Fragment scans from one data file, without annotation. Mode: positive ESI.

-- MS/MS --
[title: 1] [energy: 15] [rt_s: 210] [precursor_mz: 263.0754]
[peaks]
(114.055, 2)
(116.071, 1)
(122.027, 2)
(149.044, 1)
(173.012, 1)
(217.064, 2)
(235.004, 1)
(240.018, 1)
(245.035, 1)
(263.075, 100)

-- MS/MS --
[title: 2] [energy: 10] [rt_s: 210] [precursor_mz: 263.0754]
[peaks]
(116.071, 1)
(122.027, 1)
(217.064, 1)
(240.018, 1)
(263.075, 100)

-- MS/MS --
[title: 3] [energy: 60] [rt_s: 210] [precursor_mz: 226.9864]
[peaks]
(55.054, 1)
(56.965, 100)
(57.935, 1)
(70.065, 1)
(74.976, 2)
(84.960, 11)
(93.058, 2)
(102.970, 3)
(106.065, 3)
(114.971, 3)
(120.981, 1)
(134.097, 10)
(135.100, 3)
(143.002, 2)
(144.981, 2)
(152.986, 2)
(156.993, 2)
(162.992, 1)
(170.997, 3)

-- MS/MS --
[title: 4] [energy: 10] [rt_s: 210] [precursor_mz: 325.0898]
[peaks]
(149.021, 1)
(236.999, 1)
(264.994, 2)
(283.004, 1)
(325.090, 100)

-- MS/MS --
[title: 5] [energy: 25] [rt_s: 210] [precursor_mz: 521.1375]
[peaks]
(189.039, 100)
(207.049, 2)

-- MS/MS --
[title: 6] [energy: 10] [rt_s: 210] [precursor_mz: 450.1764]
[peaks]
(450.176, 100)

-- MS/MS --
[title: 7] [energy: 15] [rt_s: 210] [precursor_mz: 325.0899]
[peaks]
(149.021, 1)
(149.071, 1)
(185.042, 1)
(236.999, 2)
(264.994, 2)
(283.004, 1)
(325.090, 100)

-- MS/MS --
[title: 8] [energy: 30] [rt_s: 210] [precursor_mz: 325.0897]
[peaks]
(75.026, 1)
(81.034, 1)
(84.081, 1)
(93.037, 2)
(117.085, 1)
(125.023, 2)
(144.981, 1)
(149.021, 4)
(149.071, 8)
(158.988, 6)
(162.029, 6)
(163.037, 1)
(183.019, 4)
(185.042, 6)
(194.977, 3)
(201.010, 1)
(204.032, 2)
(211.014, 6)
(218.989, 1)
(236.999, 41)
(294.072, 1)
(325.090, 100)

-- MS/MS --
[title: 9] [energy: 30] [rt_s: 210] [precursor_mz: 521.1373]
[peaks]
(116.071, 2)
(178.227, 1)
(189.039, 100)
(207.049, 2)
(355.076, 1)
(373.086, 1)

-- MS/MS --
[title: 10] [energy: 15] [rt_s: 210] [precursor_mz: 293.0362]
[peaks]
(213.079, 79)
(293.036, 100)

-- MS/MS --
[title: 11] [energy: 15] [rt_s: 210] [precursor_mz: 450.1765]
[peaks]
(274.144, 1)
(450.176, 100)

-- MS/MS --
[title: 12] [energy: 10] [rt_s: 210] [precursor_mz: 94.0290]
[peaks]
(56.050, 2)
(66.042, 1)
(94.029, 100)

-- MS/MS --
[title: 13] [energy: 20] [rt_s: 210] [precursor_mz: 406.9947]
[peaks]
(107.049, 4)
(134.984, 13)
(152.994, 6)
(176.992, 5)
(177.990, 100)
(196.000, 52)
(236.999, 4)
(239.994, 4)
(242.010, 9)
(258.005, 2)
(264.993, 1)
(266.008, 3)
(267.005, 34)
(283.000, 40)
(284.033, 1)
(285.016, 51)
(301.011, 19)
(303.026, 3)
(315.024, 3)
(321.052, 1)
(327.038, 19)
(346.963, 6)
(347.030, 16)
(364.974, 7)
(365.042, 8)

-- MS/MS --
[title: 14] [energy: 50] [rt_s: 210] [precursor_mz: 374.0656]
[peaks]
(84.081, 2)
(113.059, 2)
(114.066, 100)

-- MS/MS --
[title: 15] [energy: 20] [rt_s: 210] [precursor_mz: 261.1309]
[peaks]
(261.131, 100)

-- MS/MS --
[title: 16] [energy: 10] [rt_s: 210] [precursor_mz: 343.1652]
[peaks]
(342.203, 2)
(342.336, 1)
(343.064, 7)
(343.165, 100)

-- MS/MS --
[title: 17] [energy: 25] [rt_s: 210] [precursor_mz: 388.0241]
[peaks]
(89.060, 1)
(152.071, 8)
(196.954, 1)
(203.997, 4)
(212.092, 3)
(212.129, 2)
(222.008, 26)
(239.034, 1)
(239.996, 6)
(240.018, 46)
(241.025, 2)
(242.010, 10)
(246.020, 1)
(248.035, 2)
(258.005, 2)
(258.029, 5)
(264.030, 86)
(266.046, 3)
(267.006, 3)
(282.040, 100)
(283.000, 7)
(285.016, 5)
(285.970, 2)
(296.056, 1)
(300.051, 7)
(301.011, 4)
(303.980, 4)
(327.992, 13)
(346.002, 34)
(347.031, 1)
(364.013, 14)

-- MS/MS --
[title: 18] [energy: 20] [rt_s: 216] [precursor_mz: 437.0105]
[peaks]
(134.060, 2)
(224.001, 2)
(285.947, 8)
(287.985, 3)
(303.958, 27)
(321.968, 2)
(339.043, 1)
(357.054, 100)
(373.048, 2)
(375.064, 39)
(437.012, 2)

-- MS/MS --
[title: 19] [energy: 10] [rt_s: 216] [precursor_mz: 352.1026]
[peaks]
(114.065, 1)
(175.059, 2)
(176.070, 59)
(177.073, 1)
(189.068, 1)
(212.947, 1)
(219.972, 1)
(221.092, 1)
(247.939, 1)
(270.029, 1)
(271.037, 1)
(272.041, 1)
(273.038, 1)
(278.967, 2)
(303.134, 1)
(306.029, 3)
(307.040, 1)
(307.991, 2)
(309.038, 2)
(310.921, 1)
(311.827, 3)
(311.924, 1)
(311.948, 2)
(328.859, 5)
(328.896, 1)
(328.948, 7)
(329.021, 1)
(329.323, 1)
(329.836, 2)
(329.857, 1)
(335.022, 6)
(335.055, 1)
(346.959, 2)
(352.103, 100)

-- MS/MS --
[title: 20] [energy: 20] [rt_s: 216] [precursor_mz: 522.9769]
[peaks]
(275.992, 3)
(363.063, 4)
(443.020, 100)
(461.031, 6)
(522.977, 10)

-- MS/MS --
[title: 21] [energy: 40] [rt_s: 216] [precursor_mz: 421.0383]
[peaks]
(97.992, 1)
(116.002, 3)
(134.013, 3)
(190.018, 1)
(206.013, 6)
(208.028, 35)
(224.023, 5)
(226.039, 21)
(269.975, 14)
(287.985, 100)
(302.001, 2)
(305.996, 27)

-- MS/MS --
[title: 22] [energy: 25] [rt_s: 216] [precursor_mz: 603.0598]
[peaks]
(285.947, 1)
(303.957, 3)
(342.098, 2)
(357.053, 5)
(372.039, 100)
(373.042, 2)
(375.063, 1)
(390.050, 5)
(451.996, 6)

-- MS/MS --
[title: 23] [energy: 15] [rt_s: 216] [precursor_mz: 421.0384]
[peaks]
(269.975, 15)
(287.985, 91)
(302.001, 2)
(305.996, 24)
(421.038, 100)

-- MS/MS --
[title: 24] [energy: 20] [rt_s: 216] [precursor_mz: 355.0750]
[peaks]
(73.029, 1)
(73.047, 1)
(89.060, 3)
(91.058, 4)
(133.086, 1)
(134.060, 2)
(135.064, 1)
(178.228, 1)
(179.046, 1)
(179.071, 1)
(179.082, 6)
(189.038, 4)
(203.999, 1)
(207.054, 3)
(222.020, 1)
(223.033, 100)
(240.986, 5)
(241.025, 3)
(258.998, 2)
(265.024, 6)
(268.979, 1)
(285.010, 5)
(293.042, 2)
(293.058, 1)
(308.901, 1)
(311.029, 1)
(331.917, 1)
(355.073, 17)

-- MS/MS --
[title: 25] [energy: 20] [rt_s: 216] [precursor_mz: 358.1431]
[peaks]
(72.080, 1)
(83.021, 1)
(84.080, 1)
(114.066, 5)
(148.112, 16)
(148.997, 1)
(158.096, 3)
(163.123, 2)
(165.138, 1)
(175.123, 100)
(176.107, 5)
(176.126, 6)
(181.133, 1)
(182.080, 9)
(182.117, 2)
(187.977, 3)
(192.102, 2)
(205.987, 2)
(216.979, 1)
(219.113, 13)
(220.116, 1)
(233.982, 1)
(237.123, 35)
(238.127, 3)
(246.941, 2)
(259.962, 2)
(260.969, 1)
(277.972, 3)
(278.980, 14)
(298.974, 1)
(358.143, 3)

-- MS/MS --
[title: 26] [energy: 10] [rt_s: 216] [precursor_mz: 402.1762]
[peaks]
(226.144, 4)
(402.176, 100)

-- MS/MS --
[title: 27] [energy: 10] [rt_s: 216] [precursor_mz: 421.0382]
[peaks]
(269.974, 4)
(287.985, 15)
(305.996, 3)
(421.038, 100)

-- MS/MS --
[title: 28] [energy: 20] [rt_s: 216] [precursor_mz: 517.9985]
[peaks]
(70.064, 3)
(122.059, 3)
(162.054, 3)
(167.056, 2)
(189.038, 1)
(190.049, 5)
(231.972, 7)
(286.103, 3)
(311.928, 22)
(318.017, 100)
(319.020, 9)
(329.939, 5)
(341.186, 17)
(342.044, 2)
(342.156, 3)
(342.189, 4)
(346.012, 48)
(347.014, 6)
(359.938, 3)
(375.010, 9)
(377.025, 5)
(392.036, 3)
(393.019, 2)
(403.004, 12)
(420.030, 4)
(421.016, 37)
(422.018, 5)
(438.041, 45)
(439.045, 7)
(456.053, 3)
(500.973, 4)
(517.999, 8)

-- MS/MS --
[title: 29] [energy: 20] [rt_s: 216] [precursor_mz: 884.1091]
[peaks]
(56.052, 3)
(140.022, 3)
(152.071, 7)
(167.057, 4)
(219.948, 3)
(238.234, 3)
(269.899, 3)
(275.991, 5)
(276.776, 4)
(317.211, 3)
(323.107, 9)
(367.097, 4)
(367.152, 4)
(398.944, 3)
(414.097, 14)
(419.027, 8)
(422.072, 11)
(440.008, 3)
(440.465, 3)
(455.126, 16)
(460.050, 100)
(477.029, 6)
(483.902, 3)
(494.056, 48)
(512.064, 4)
(518.812, 3)
(521.494, 3)
(529.144, 27)
(531.123, 5)
(533.480, 3)
(573.134, 6)
(609.102, 37)
(653.089, 12)
(657.180, 3)
(755.776, 3)
(755.856, 3)

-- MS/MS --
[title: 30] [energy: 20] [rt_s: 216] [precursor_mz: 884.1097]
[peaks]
(109.879, 2)
(152.070, 6)
(178.228, 3)
(275.992, 5)
(277.821, 2)
(305.996, 4)
(323.107, 13)
(344.662, 2)
(367.096, 4)
(384.121, 4)
(401.998, 2)
(414.097, 13)
(419.026, 13)
(422.070, 14)
(429.009, 3)
(433.889, 2)
(437.037, 2)
(440.016, 1)
(455.124, 16)
(460.049, 100)
(471.816, 2)
(476.048, 3)
(477.027, 6)
(483.318, 2)
(488.848, 2)
(494.054, 43)
(512.065, 4)
(529.143, 32)
(531.122, 7)
(556.094, 2)
(573.133, 7)
(586.811, 2)
(592.074, 2)
(609.100, 39)
(609.185, 2)
(653.091, 18)

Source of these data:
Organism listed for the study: Homo sapiens
Title: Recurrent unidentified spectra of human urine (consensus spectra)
